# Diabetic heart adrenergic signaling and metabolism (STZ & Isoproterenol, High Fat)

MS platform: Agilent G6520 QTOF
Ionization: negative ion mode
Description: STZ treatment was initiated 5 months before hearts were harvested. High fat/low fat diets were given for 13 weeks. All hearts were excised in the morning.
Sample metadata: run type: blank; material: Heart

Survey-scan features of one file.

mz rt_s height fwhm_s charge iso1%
249.041 778 8.8e2 7 - -
174.060 778 7.7e2 54 - -
489.281 780 9.9e2 64 - -
693.973 780 8.0e2 22 - -
204.913 780 6.6e2 18 - -
488.275 780 5.4e2 10 - -
517.274 781 5.8e2 29 - -
174.955 782 8.9e2 41 - -
172.831 783 8.1e2 90 - -
486.254 784 5.7e2 18 - -
463.272 785 6.7e2 19 - -
176.897 787 1.2e3 39 - -
263.008 787 6.6e2 37 - -
276.047 787 5.7e2 18 - -
174.958 788 7.2e2 5 - -
347.093 788 6.8e2 18 - -
219.844 788 5.4e2 11 - -
214.913 789 8.2e2 18 - -
196.904 790 1.0e3 82 - -
447.272 790 8.4e2 30 - -
405.155 790 7.6e2 8 - -
472.256 790 5.8e2 13 - -
673.363 790 5.6e2 56 - -
339.035 791 8.2e2 15 - -
289.066 791 7.0e2 15 - -
515.289 791 6.8e2 13 - -
501.259 791 6.6e2 8 - -
211.081 791 5.6e2 9 - -
255.824 791 5.4e2 20 - -
276.052 792 6.5e2 6 - -
635.355 792 5.8e2 16 - -
432.262 793 6.0e2 107 - -
513.292 793 5.8e2 34 - -
421.229 794 9.6e2 49 - -
444.134 794 6.0e2 21 - -
519.109 794 5.6e2 38 - -
135.894 796 5.4e2 13 - -
449.288 797 8.4e2 29 - -
272.882 798 9.9e2 36 - -
581.366 798 6.0e2 31 - -
199.805 799 9.4e2 91 - -
405.159 799 8.7e2 16 - -
637.204 799 5.3e2 28 - -
172.831 800 9.6e2 81 - -
488.283 800 6.9e2 31 - -
391.279 801 6.7e2 28 - -
174.058 801 5.7e2 5 - -
529.287 801 5.6e2 48 - -
136.889 802 9.1e2 6 - -
1010.004 802 5.5e2 57 - -
195.907 803 8.1e2 57 - -
176.981 803 6.0e2 17 - -
211.078 803 5.9e2 30 - -
463.281 804 7.5e2 17 - -
416.270 804 6.0e2 31 - -
390.251 804 5.4e2 41 - -
339.038 805 5.9e2 11 - -
434.289 805 5.6e2 11 - -
345.090 806 1.3e3 18 - -
407.280 806 1.1e3 37 - -
268.903 806 6.2e2 15 - -
209.933 806 5.4e2 34 - -
272.883 807 9.6e2 8 - -
192.069 807 7.6e2 7 - -
177.037 807 6.3e2 10 - -
146.027 807 6.0e2 21 - -
345.089 808 1.3e3 120 - -
287.913 808 7.9e2 22 - -
336.902 809 7.0e2 8 - -
137.037 809 6.3e2 6 - -
515.278 809 5.5e2 10 - -
603.962 810 1.0e3 97 - -
939.000 810 8.2e2 100 - -
195.908 810 7.3e2 17 - -
275.107 810 6.9e2 52 - -
168.836 811 7.5e2 37 - -
635.358 811 7.2e2 49 - -
289.065 811 6.0e2 11 - -
347.086 812 6.0e2 7 - -
449.291 813 7.0e2 17 - -
447.272 814 7.7e2 6 - -
132.869 814 7.5e2 46 - -
287.910 814 7.0e2 20 - -
443.131 815 1.3e3 29 - -
421.227 815 1.1e3 75 - -
257.925 815 6.2e2 40 - -
214.914 816 1.0e3 40 - -
299.817 816 6.7e2 12 - -
673.370 816 6.6e2 31 - -
1015.989 816 5.6e2 21 - -
491.264 816 5.4e2 9 - -
136.891 817 9.5e2 81 - -
635.351 817 5.5e2 16 - -
435.284 818 6.3e2 4 - -
462.278 818 5.8e2 13 - -
249.036 819 8.8e2 54 - -
515.284 819 6.5e2 32 - -
347.091 819 6.1e2 18 - -
272.886 820 1.1e3 5 - -
176.980 820 6.1e2 13 - -
459.306 820 5.6e2 12 - -
405.158 820 9.0e2 58 - -
268.900 820 8.7e2 14 - -
473.282 820 7.2e2 30 - -
195.904 820 5.8e2 12 - -
198.954 821 9.7e2 25 - -
336.902 821 7.6e2 10 - -
463.273 821 6.8e2 21 - -
312.907 822 6.9e2 47 - -
671.332 822 5.4e2 18 - -
326.030 822 5.3e2 13 - -
475.301 823 5.9e2 7 - -
361.191 823 5.4e2 7 - -
501.269 824 8.4e2 37 - -
209.934 825 6.3e2 38 - -
503.274 826 7.8e2 47 - -
491.270 826 5.8e2 18 - -
711.939 827 7.6e2 40 - -
177.037 827 6.3e2 21 - -
442.133 828 8.7e2 34 - -
161.842 828 5.9e2 8 - -
255.824 828 5.8e2 26 - -
116.929 829 7.4e2 28 - -
162.839 830 1.2e3 76 - -
435.275 831 6.0e2 14 - -
691.973 831 5.6e2 15 - -
339.034 832 7.9e2 40 - -
515.277 832 6.5e2 18 - -
195.033 833 5.7e2 38 - -
435.284 835 5.5e2 10 - -
138.943 836 8.2e2 9 - -
488.281 836 6.7e2 34 - -
156.948 836 6.2e2 36 - -
275.108 836 5.7e2 5 - -
473.278 837 7.6e2 11 - -
155.947 837 5.5e2 74 - -
449.292 838 7.6e2 14 - -
327.027 838 6.7e2 13 - -
519.113 838 5.6e2 41 - -
581.370 841 9.6e2 26 - -
132.867 841 7.4e2 34 - -
432.265 841 6.3e2 39 - -
276.049 841 5.5e2 25 - -
421.231 842 8.1e2 11 - -
274.053 843 1.0e3 73 - -
138.941 844 8.3e2 10 - -
263.006 844 7.6e2 16 - -
132.030 845 6.9e2 9 - -
475.293 845 6.2e2 17 - -
274.883 846 5.9e2 7 - -
176.896 847 1.1e3 22 - -
141.018 847 9.1e2 8 - -
347.086 847 6.6e2 6 - -
318.149 847 6.1e2 11 - -
459.308 847 5.7e2 10 - -
463.277 848 9.2e2 16 - -
268.901 848 8.0e2 32 - -
416.271 848 6.6e2 46 - -
637.350 848 5.4e2 8 - -
673.365 849 6.9e2 53 - -
312.911 849 6.4e2 7 - -
249.039 851 7.8e2 12 - -
435.283 851 7.5e2 24 - -
275.109 852 7.0e2 11 - -
473.282 852 6.4e2 14 - -
120.039 853 7.0e2 60 - -
130.088 853 5.9e2 29 - -
174.059 854 8.9e2 148 - -
635.352 855 7.7e2 6 - -
327.021 855 6.8e2 20 - -
209.934 855 6.8e2 19 - -
442.137 855 6.6e2 26 - -
204.913 855 5.9e2 45 - -
249.034 856 6.7e2 10 - -
312.906 856 5.8e2 7 - -
257.924 857 5.8e2 18 - -
257.822 858 5.5e2 11 - -
459.301 858 5.3e2 8 - -
461.280 859 1.3e3 21 - -
325.026 859 1.3e3 15 - -
211.078 859 6.0e2 13 - -
174.955 861 1.3e3 79 - -
275.106 861 5.8e2 37 - -
475.303 862 6.3e2 13 - -
448.268 862 5.8e2 7 - -
156.947 863 5.8e2 5 - -
711.941 865 6.5e2 20 - -
408.277 865 5.9e2 18 - -
249.038 865 5.9e2 7 - -
505.272 865 5.7e2 8 - -
164.981 865 5.5e2 9 - -
617.350 867 6.0e2 121 - -
491.272 867 5.6e2 23 - -
982.264 867 5.5e2 7 - -
257.926 868 9.4e2 57 - -
472.252 868 5.7e2 9 - -
448.274 868 5.6e2 22 - -
449.290 869 1.1e3 33 - -
138.941 869 9.0e2 75 - -
274.880 870 5.4e2 12 - -
1159.991 871 8.3e2 136 - -
635.358 872 8.9e2 21 - -
432.264 872 7.1e2 34 - -
416.270 873 7.8e2 44 - -
249.036 873 6.0e2 9 - -
339.033 873 5.5e2 14 - -
325.023 875 1.3e3 8 - -
176.899 875 1.0e3 29 - -
462.277 875 6.3e2 25 - -
1010.006 875 6.0e2 58 - -
310.902 876 1.0e3 65 - -
421.228 876 8.6e2 24 - -
318.148 876 6.5e2 8 - -
447.279 877 1.1e3 12 - -
160.844 877 1.1e3 8 - -
404.234 879 6.7e2 53 - -
177.042 880 5.6e2 9 - -
289.910 881 6.8e2 29 - -
155.947 881 5.6e2 16 - -
253.020 881 5.6e2 16 - -
188.940 882 8.0e2 73 - -
170.833 883 1.1e3 138 - -
259.921 883 7.1e2 33 - -
130.088 883 5.6e2 14 - -
219.845 884 7.7e2 25 - -
156.946 884 7.4e2 18 - -
209.937 884 6.3e2 6 - -
459.308 884 6.2e2 8 - -
168.836 886 9.2e2 36 - -
199.803 886 6.1e2 12 - -
408.283 886 5.6e2 34 - -
444.242 886 5.4e2 11 - -
347.210 887 5.3e2 17 - -
116.963 888 1.0e3 35 - -
491.275 888 5.5e2 6 - -
434.296 889 1.0e3 36 - -
435.282 890 7.9e2 15 - -
432.262 890 5.8e2 17 - -
711.944 890 5.6e2 13 - -
473.282 892 7.9e2 54 - -
513.288 893 6.2e2 9 - -
289.062 893 6.1e2 21 - -
711.935 894 7.1e2 11 - -
211.078 895 5.9e2 12 - -
199.806 896 6.5e2 63 - -
156.950 896 5.4e2 4 - -
248.973 897 8.1e2 73 - -
635.363 897 7.8e2 7 - -
475.300 897 6.5e2 25 - -
459.309 898 8.1e2 17 - -
339.034 899 6.2e2 41 - -
364.889 900 1.2e3 42 - -
503.278 900 1.0e3 89 - -
501.266 900 8.4e2 71 - -
327.021 900 7.0e2 36 - -
257.822 900 5.7e2 20 - -
345.093 901 9.4e2 8 - -
249.037 901 7.1e2 43 - -
673.368 901 6.1e2 18 - -
290.906 901 5.8e2 47 - -
275.108 902 6.3e2 24 - -
462.278 902 5.8e2 30 - -
219.845 903 5.7e2 12 - -
477.281 903 5.3e2 9 - -
448.274 904 5.9e2 22 - -
463.276 905 8.8e2 39 - -
617.349 905 6.0e2 41 - -
405.157 906 8.0e2 23 - -
327.027 907 5.6e2 11 - -
155.948 908 7.3e2 21 - -
274.882 909 6.0e2 38 - -
469.949 909 5.5e2 10 - -
443.133 911 7.6e2 34 - -
416.274 911 7.1e2 9 - -
939.000 912 1.0e3 146 - -
209.934 912 7.6e2 42 - -
327.022 912 6.6e2 42 - -
463.282 914 8.9e2 21 - -
488.283 914 8.5e2 50 - -
289.908 914 6.9e2 20 - -
607.381 914 6.7e2 17 - -
275.106 914 5.9e2 31 - -
247.046 916 1.1e3 6 - -
197.807 916 9.1e2 9 - -
138.944 916 6.9e2 7 - -
390.251 917 1.1e3 21 - -
1009.999 920 5.8e2 30 - -
302.929 920 5.4e2 30 - -
991.952 922 9.5e2 62 - -
473.285 922 7.7e2 26 - -
120.038 922 7.5e2 25 - -
195.906 924 9.0e2 23 - -
693.972 924 7.9e2 143 - -
219.845 924 6.6e2 37 - -
255.822 924 6.3e2 65 - -
211.075 924 5.9e2 8 - -
475.301 925 7.9e2 29 - -
172.831 925 7.8e2 59 - -
476.324 925 5.8e2 15 - -
116.963 927 8.2e2 40 - -
263.006 928 1.0e3 69 - -
416.269 928 7.5e2 15 - -
146.029 928 5.3e2 11 - -
416.274 929 7.1e2 13 - -
488.286 930 8.1e2 10 - -
259.922 931 6.3e2 36 - -
209.937 932 7.4e2 21 - -
274.885 932 7.3e2 8 - -
504.301 932 5.6e2 10 - -
469.946 932 5.5e2 44 - -
441.134 933 1.0e3 30 - -
503.280 933 9.6e2 20 - -
116.930 933 6.7e2 65 - -
289.908 934 6.6e2 15 - -
176.046 935 1.0e3 58 - -
421.230 935 7.7e2 32 - -
432.265 935 6.5e2 26 - -
529.289 935 6.2e2 39 - -
366.887 936 6.6e2 27 - -
635.355 937 8.1e2 53 - -
459.306 937 7.4e2 36 - -
405.154 937 7.4e2 21 - -
404.235 937 5.9e2 7 - -
396.864 937 5.7e2 56 - -
248.972 939 8.6e2 25 - -
155.947 940 8.3e2 33 - -
132.869 940 7.7e2 147 - -
136.889 941 6.9e2 14 - -
257.820 941 6.5e2 46 - -
488.282 942 8.7e2 17 - -
435.287 943 8.3e2 10 - -
501.268 943 7.7e2 43 - -
249.037 943 7.0e2 24 - -
176.046 944 8.7e2 124 - -
444.241 944 5.6e2 8 - -
93.035 945 5.9e2 30 - -
405.155 945 5.4e2 15 - -
176.895 946 7.8e2 13 - -
155.946 946 7.3e2 14 - -
515.280 946 6.7e2 23 - -
462.274 946 6.4e2 29 - -
275.220 946 5.9e2 19 - -
390.252 947 8.5e2 7 - -
270.901 947 7.9e2 13 - -
448.273 947 5.8e2 36 - -
195.904 948 6.4e2 13 - -
450.310 949 5.8e2 15 - -
637.349 949 5.7e2 40 - -
164.982 949 5.4e2 19 - -
366.888 951 9.1e2 17 - -
170.833 951 9.0e2 83 - -
195.907 952 7.4e2 61 - -
299.821 954 6.4e2 55 - -
327.018 954 5.6e2 26 - -
235.924 954 5.6e2 27 - -
504.300 954 5.4e2 16 - -
591.332 955 7.1e2 6 - -
406.244 955 5.4e2 14 - -
219.847 956 8.2e2 29 - -
421.229 956 6.6e2 31 - -
302.931 956 5.9e2 13 - -
405.160 957 7.2e2 17 - -
444.243 957 6.7e2 26 - -
257.818 957 6.2e2 28 - -
275.218 957 5.4e2 9 - -
459.308 958 9.2e2 35 - -
289.911 958 8.0e2 21 - -
607.381 958 5.7e2 61 - -
290.902 958 5.5e2 10 - -
311.904 959 6.3e2 13 - -
473.283 960 8.0e2 32 - -
617.348 960 6.7e2 57 - -
120.039 961 7.1e2 44 - -
475.303 961 6.6e2 14 - -
199.806 961 5.4e2 79 - -
693.972 962 9.0e2 45 - -
416.269 963 9.0e2 26 - -
488.287 963 7.4e2 9 - -
275.106 963 7.2e2 56 - -
513.289 963 6.4e2 11 - -
423.274 964 6.1e2 67 - -
450.302 964 6.0e2 16 - -
581.958 964 5.7e2 44 - -
209.936 965 8.7e2 18 - -
248.973 965 7.3e2 30 - -
469.948 965 5.4e2 28 - -
197.959 966 5.7e2 13 - -
476.331 967 6.6e2 25 - -
347.213 967 6.1e2 23 - -
530.320 967 5.7e2 5 - -
463.280 968 9.4e2 39 - -
138.938 968 7.7e2 13 - -
289.908 968 7.5e2 17 - -
116.928 968 5.9e2 11 - -
491.271 968 5.6e2 21 - -
274.051 969 6.7e2 11 - -
515.289 970 8.0e2 101 - -
365.225 970 5.7e2 8 - -
274.882 971 8.7e2 54 - -
513.296 972 6.5e2 23 - -
